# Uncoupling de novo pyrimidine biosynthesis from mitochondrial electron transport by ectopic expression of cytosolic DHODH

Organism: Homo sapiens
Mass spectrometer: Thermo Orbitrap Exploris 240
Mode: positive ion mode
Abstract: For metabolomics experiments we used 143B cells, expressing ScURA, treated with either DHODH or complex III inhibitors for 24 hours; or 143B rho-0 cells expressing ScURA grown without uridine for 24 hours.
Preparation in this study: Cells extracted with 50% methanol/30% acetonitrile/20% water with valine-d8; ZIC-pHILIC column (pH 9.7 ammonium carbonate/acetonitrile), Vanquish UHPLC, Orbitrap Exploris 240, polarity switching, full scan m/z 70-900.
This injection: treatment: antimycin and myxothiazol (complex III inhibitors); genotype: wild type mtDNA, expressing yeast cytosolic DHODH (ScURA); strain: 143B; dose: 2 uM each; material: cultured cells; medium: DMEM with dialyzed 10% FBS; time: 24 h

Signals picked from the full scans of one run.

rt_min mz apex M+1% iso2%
5.55 500.297 9.4e4 - -
5.55 73.078 8.0e4 - -
5.56 356.218 9.8e5 17 -
5.56 244.129 2.2e5 - -
5.56 126.133 1.8e5 - -
5.56 411.285 1.5e5 - -
5.56 131.082 9.6e4 - -
5.56 126.132 9.4e4 - -
5.56 240.095 7.4e4 - -
5.58 79.125 1.2e5 - -
5.58 226.927 8.3e4 - -
5.58 214.634 7.3e4 - -
5.58 256.059 6.8e4 - -
5.59 126.140 2.2e5 - -
5.59 378.133 1.4e5 - -
5.59 159.113 1.3e5 - -
5.59 352.172 8.4e4 - -
5.59 212.086 7.1e4 - -
5.61 103.087 9.6e5 - -
5.61 130.086 5.1e5 10 -
5.61 101.071 3.3e5 - -
5.61 118.090 1.5e5 - -
5.61 273.048 1.5e5 - -
5.61 112.087 1.3e5 - -
5.61 118.069 1.1e5 - -
5.61 218.114 1.0e5 - -
5.61 468.162 8.4e4 - -
5.61 226.925 8.4e4 - -
5.61 260.197 7.7e4 - -
5.62 257.074 5.7e5 13 -
5.62 196.080 1.6e5 - -
5.62 185.165 1.4e5 - -
5.62 62.098 7.9e4 - -
5.62 220.925 6.8e4 - -
5.64 125.130 6.5e5 - -
5.64 194.118 3.5e5 - -
5.64 575.130 2.4e5 26 -
5.64 170.100 1.3e5 - -
5.64 597.112 1.2e5 - -
5.64 89.107 6.8e4 - -
5.65 364.268 3.3e5 22 -
5.65 127.134 1.3e5 - -
5.65 118.092 1.2e5 - -
5.65 176.092 9.7e4 - -
5.67 220.118 3.4e5 - -
5.67 194.102 2.7e5 - -
5.69 224.059 9.5e4 - -
5.72 288.203 3.7e5 15 -
5.72 199.180 1.2e5 - -
5.72 188.054 1.1e5 - -
5.73 195.123 3.8e5 - -
5.73 86.060 3.2e5 - -
5.76 166.072 3.3e5 - -
5.76 163.054 1.5e5 - -
5.78 116.068 2.8e5 - -
5.79 212.099 2.7e5 - -
5.86 294.033 7.5e4 - -
5.87 117.068 2.0e5 - -
5.87 354.202 1.6e5 - -
5.87 284.197 7.2e4 - -
5.90 282.120 1.9e5 - -
5.90 138.053 1.3e5 - -
5.92 160.034 1.3e5 - -
5.92 301.093 9.4e4 - -
5.93 146.165 1.7e5 - -
5.93 309.148 1.3e5 - -
5.93 335.985 7.2e4 - -
5.95 130.159 3.3e5 - -
5.96 277.199 2.4e5 - -
5.96 124.897 7.3e4 - -
5.98 292.036 2.1e5 - -
5.98 80.948 1.6e5 - -
5.98 718.023 9.6e4 - -
5.98 166.058 8.5e4 - -
5.98 349.994 7.7e4 - -
6.00 71.068 1.2e5 - -
6.00 716.026 8.1e4 - -
6.01 337.983 6.7e4 - -
6.03 136.076 6.9e5 - -
6.04 116.073 4.3e5 - -
6.04 116.075 2.0e5 - -
6.04 142.948 1.5e5 - -
6.04 126.895 8.6e4 - -
6.06 215.094 1.1e5 - -
6.06 147.076 8.1e4 - -
6.07 194.048 4.7e5 - -
6.07 248.124 2.0e5 - -
6.07 220.133 1.1e5 - -
6.09 189.123 3.8e5 11 -
6.10 123.044 9.2e5 - -
6.10 283.093 2.6e5 - -
6.10 240.142 2.0e5 - -
6.10 203.103 1.6e5 - -
6.10 354.036 1.3e5 - -
6.10 244.118 7.2e4 - -
6.10 79.230 6.9e4 - -
6.12 220.935 1.2e5 - -
6.12 182.072 1.2e5 - -
6.12 284.004 1.1e5 - -
6.14 171.149 6.5e5 - -
6.14 188.035 1.5e5 - -
6.14 385.137 1.2e5 - -
6.14 249.108 9.0e4 - -
6.15 120.066 1.0e5 - -
6.15 487.060 8.8e4 - -
6.15 346.004 8.8e4 - -
6.15 107.049 7.7e4 - -
6.15 205.066 7.3e4 - -
6.15 874.073 7.1e4 - -
6.17 182.075 4.2e5 - -
6.17 235.093 7.6e4 - -
6.17 410.041 6.7e4 - -
6.18 132.102 6.8e5 - -
6.18 195.123 4.4e5 - -
6.18 166.086 1.8e5 - -
6.18 220.118 1.5e5 - -
6.18 393.169 1.1e5 - -
6.18 85.076 9.4e4 - -
6.20 119.049 7.9e5 13 -
6.20 275.135 2.0e5 - -
6.20 215.094 1.7e5 - -
6.20 437.133 1.5e5 - -
6.20 220.037 7.1e4 - -
6.21 363.155 2.1e5 24 -
6.21 107.049 1.1e5 - -
6.21 420.213 9.1e4 - -
6.21 234.185 7.5e4 - -
6.23 204.063 6.3e5 - -
6.23 378.133 3.6e5 22 -
6.23 247.129 2.0e5 - -
6.23 198.953 2.0e5 - -
6.23 204.087 1.5e5 - -
6.23 261.145 1.2e5 - -
6.23 196.060 7.4e4 - -
6.23 260.197 6.6e4 - -
6.24 182.076 8.1e5 - -
6.24 166.053 7.9e5 - -
6.24 182.077 6.7e5 - -
6.24 181.038 4.3e5 - -
6.24 212.088 3.0e5 - -
6.24 223.108 2.2e5 - -
6.24 242.019 1.1e5 - -
6.24 226.926 1.0e5 - -
6.24 165.061 8.2e4 - -
6.24 134.060 7.8e4 - -
6.24 381.106 7.4e4 - -
6.26 575.130 7.1e5 25 16
6.26 183.078 3.6e5 15 -
6.26 308.091 2.2e5 - -
6.26 597.112 2.1e5 36 -
6.26 165.050 1.3e5 - -
6.26 260.058 8.9e4 - -
6.26 186.076 8.3e4 - -
6.26 338.342 7.2e4 - -
6.27 213.095 3.0e5 - -
6.27 429.101 2.7e5 26 -
6.27 91.054 1.5e5 - -
6.27 199.108 8.6e4 - -
6.27 182.064 7.4e4 - -
6.29 119.049 9.0e5 - -
6.29 122.081 5.3e5 - -
6.29 79.230 2.4e5 - -
6.29 148.047 1.9e5 - -
6.29 203.052 1.2e5 - -
6.29 343.006 1.1e5 - -
6.29 172.097 1.0e5 - -
6.29 121.065 9.8e4 - -
6.29 720.020 9.2e4 - -
6.29 167.057 7.3e4 - -
6.31 182.087 7.4e5 10 -
6.31 162.112 5.9e5 10 -
6.31 148.043 5.5e5 - -
6.31 137.079 4.2e5 - -
6.31 182.090 2.0e5 - -
6.31 361.139 1.2e5 - -
6.31 365.106 1.2e5 - -
6.31 95.049 1.0e5 - -
6.32 206.081 1.5e5 - -
6.32 167.059 1.3e5 - -
6.32 479.094 8.2e4 - -
6.32 423.084 7.0e4 - -
6.34 213.092 9.5e4 - -
6.34 364.117 7.6e4 - -
6.37 79.008 2.8e5 - -
6.37 212.089 2.5e5 - -
6.37 457.112 2.4e5 19 -
6.37 213.101 1.1e5 - -
6.37 786.165 9.3e4 - -
6.37 85.028 8.4e4 - -
6.38 195.123 4.6e5 - -
6.38 220.118 3.6e5 - -
6.38 79.452 2.7e5 - -
6.38 146.118 2.6e5 - -
6.38 150.058 2.3e5 - -
6.38 180.087 2.2e5 - -
6.38 130.050 2.1e5 - -
6.38 168.069 7.6e4 - -
6.40 151.096 3.3e5 - -
6.42 212.102 2.3e5 - -
6.42 212.090 2.3e5 - -
6.42 78.786 1.5e5 - -
6.43 234.108 7.4e4 - -
6.45 224.059 2.6e5 - -
6.45 176.971 1.7e5 - -
6.46 195.123 4.8e5 - -
6.49 237.196 9.9e4 - -
6.54 79.674 2.2e5 - -
6.54 78.786 2.1e5 - -
6.59 274.092 9.7e4 - -
6.60 176.971 3.0e5 - -
6.60 78.786 2.3e5 - -
6.60 725.049 6.7e4 - -
6.62 249.108 1.7e5 - -
6.62 132.066 1.0e5 - -
6.65 79.008 5.0e5 - -
6.65 247.129 2.4e5 - -
6.65 363.553 1.2e5 - -
6.65 368.546 7.8e4 - -
6.66 79.674 2.6e5 - -
6.66 283.093 1.5e5 - -
6.66 240.144 9.0e4 - -
6.68 235.092 1.7e5 - -
6.68 149.027 8.4e4 - -
6.68 88.112 7.4e4 - -
6.69 371.113 8.6e4 - -
6.71 275.135 3.4e5 - -
6.71 183.087 7.4e4 - -
6.76 505.049 8.5e4 - -
6.76 88.064 8.3e4 - -
6.77 344.091 1.3e5 - -
6.77 394.049 1.1e5 - -
6.77 711.111 1.0e5 - -
6.77 284.047 7.3e4 - -
6.77 446.552 6.9e4 - -
6.79 279.119 1.6e5 - -
6.79 240.144 1.0e5 - -
6.79 385.129 1.0e5 - -
6.79 551.561 8.7e4 - -
6.80 171.149 4.7e5 - -
6.80 397.045 1.5e5 - -
6.80 254.069 1.1e5 - -
6.80 558.051 1.0e5 - -
6.82 79.230 7.2e5 - -
6.82 556.054 4.3e5 - -
6.82 420.551 4.3e5 - -
6.82 230.047 2.3e5 - -
6.82 422.548 1.2e5 45 -
6.82 158.154 1.0e5 - -
6.82 452.045 1.0e5 - -
6.82 715.098 8.3e4 - -
6.82 343.042 7.4e4 - -
6.83 195.123 4.5e5 - -
6.83 662.061 3.1e5 - -
6.83 604.065 3.0e5 - -
6.83 389.057 2.9e5 - -
6.83 421.549 2.6e5 - -
6.83 183.035 2.1e5 - -
6.83 291.038 1.6e5 - -
6.83 178.123 1.2e5 - -
6.83 286.044 1.2e5 - -
6.83 554.556 9.9e4 - -
6.83 141.067 7.4e4 - -
6.83 715.564 6.9e4 - -
6.85 391.054 7.5e5 - -
6.85 664.058 1.4e5 - -
6.85 314.544 1.4e5 - -
6.85 346.039 9.9e4 - -
6.85 722.053 7.1e4 - -
6.85 526.558 6.7e4 - -
6.85 666.055 6.7e4 - -
6.86 445.055 8.3e5 - -
6.86 393.051 7.5e5 - -
6.86 418.554 7.1e5 - -
6.86 605.063 6.4e5 - -
6.86 417.555 6.2e5 - -
6.86 232.044 3.0e5 - -
6.86 603.066 2.8e5 - -
6.86 365.550 2.7e5 - -
6.86 549.065 2.0e5 - -
6.86 313.546 2.0e5 - -
6.86 472.555 1.8e5 - -
6.86 234.041 1.6e5 - -
6.86 817.077 7.7e4 - -
6.86 475.551 7.2e4 - -
6.86 714.565 6.6e4 - -
6.88 551.062 1.1e6 - -
6.88 554.057 1.1e6 - -
6.88 79.230 7.7e5 - -
6.88 555.056 7.4e5 - -
6.88 419.552 7.0e5 - -
6.88 79.008 6.6e5 - -
6.88 607.060 6.6e5 57 46
6.88 339.048 6.4e5 - -
6.88 550.063 5.6e5 - -
6.88 497.060 5.5e5 - -
6.88 311.549 3.8e5 - -
6.88 79.674 3.4e5 - -
6.88 78.786 3.4e5 - -
6.88 312.547 3.1e5 - -
6.88 337.052 2.8e5 - -
6.88 341.045 2.6e5 - -
6.88 416.557 2.5e5 - -
6.88 872.077 2.5e5 - -
6.88 364.552 2.3e5 - -
6.88 875.072 2.1e5 68 57
6.88 366.549 2.1e5 - -
6.88 557.053 1.9e5 - -
6.88 871.078 1.7e5 - -
6.88 473.554 1.5e5 - -
6.88 367.548 1.5e5 - -
6.88 553.557 1.4e5 - -
6.88 552.559 1.3e5 - -
6.88 79.896 1.3e5 - -
6.88 715.023 1.1e5 - -
6.88 819.073 9.4e4 - -
6.88 196.067 8.0e4 - -
6.88 194.070 7.3e4 - -
6.88 555.555 7.1e4 - -
6.90 721.056 1.0e6 - -
6.90 499.057 6.9e5 10 73
6.90 344.042 6.0e5 - -
6.90 442.060 4.9e5 46 -
6.90 450.048 4.3e5 - -
6.90 660.064 4.3e5 - -
6.90 658.067 4.0e5 - -
6.90 723.053 2.8e5 - -
6.90 310.550 2.3e5 - -
6.90 188.103 1.8e5 - -
6.90 178.041 1.1e5 - -
6.90 715.105 1.1e5 - -
6.90 390.055 7.7e4 - -
6.90 445.554 7.5e4 - -
6.90 61.340 7.1e4 - -
6.90 607.560 7.1e4 - -
6.91 79.452 6.3e5 - -
6.91 503.051 2.9e5 - -
6.91 88.064 1.1e5 - -
6.91 470.558 1.1e5 - -
6.91 712.567 8.3e4 - -
6.91 823.068 6.7e4 - -
6.93 289.041 8.8e5 - -
6.93 79.230 7.7e5 - -
6.93 606.062 5.3e5 - -
6.93 395.048 4.0e5 - -
6.93 873.076 2.7e5 - -
6.93 656.070 2.2e5 - -
6.93 495.063 1.9e5 - -
6.93 471.557 1.8e5 - -
6.93 268.139 1.1e5 - -
6.93 711.039 9.6e4 - -
6.93 105.090 7.4e4 - -
6.93 875.571 6.8e4 - -
6.94 716.061 8.5e5 - -
6.94 874.074 2.5e5 - -
6.94 720.055 1.8e5 - -
6.94 392.052 1.6e5 - -
6.94 870.080 1.3e5 - -
6.94 713.026 1.1e5 - -
6.94 821.071 1.0e5 - -
6.94 180.038 9.6e4 - -
6.94 309.552 8.5e4 - -
6.94 715.032 8.2e4 - -
6.94 288.041 7.4e4 - -
6.96 176.971 2.5e5 - -
6.96 611.054 1.2e5 - -
6.99 190.107 7.5e5 - -
6.99 198.097 6.5e5 - -
6.99 180.087 4.8e5 - -
6.99 264.054 2.2e5 - -
6.99 259.107 1.7e5 - -
6.99 133.061 1.5e5 - -
6.99 299.258 1.1e5 - -
6.99 282.118 1.1e5 - -
6.99 130.050 1.1e5 - -
6.99 156.984 1.0e5 - -
6.99 178.071 9.7e4 - -
6.99 289.049 8.3e4 - -
6.99 350.102 8.2e4 - -
6.99 220.093 8.1e4 - -
6.99 76.039 7.9e4 - -
6.99 222.097 7.6e4 - -
7.00 164.029 6.9e5 - -
7.00 176.092 5.1e5 - -
7.00 204.098 3.4e5 - -
7.00 168.077 2.5e5 - -
7.00 384.150 1.6e5 - -
7.00 314.085 1.5e5 - -
7.00 348.070 1.4e5 - -
7.00 272.259 1.1e5 - -
7.00 204.087 9.9e4 - -
7.00 350.290 8.1e4 - -
7.00 172.097 8.0e4 - -
7.00 122.081 7.7e4 - -
7.02 276.196 1.2e6 - -
7.02 226.080 7.9e5 - -
7.02 263.074 4.4e5 - -
7.02 354.077 4.3e5 - -
7.02 429.172 2.8e5 - -
7.02 543.183 2.3e5 - -
7.02 271.227 2.2e5 - -
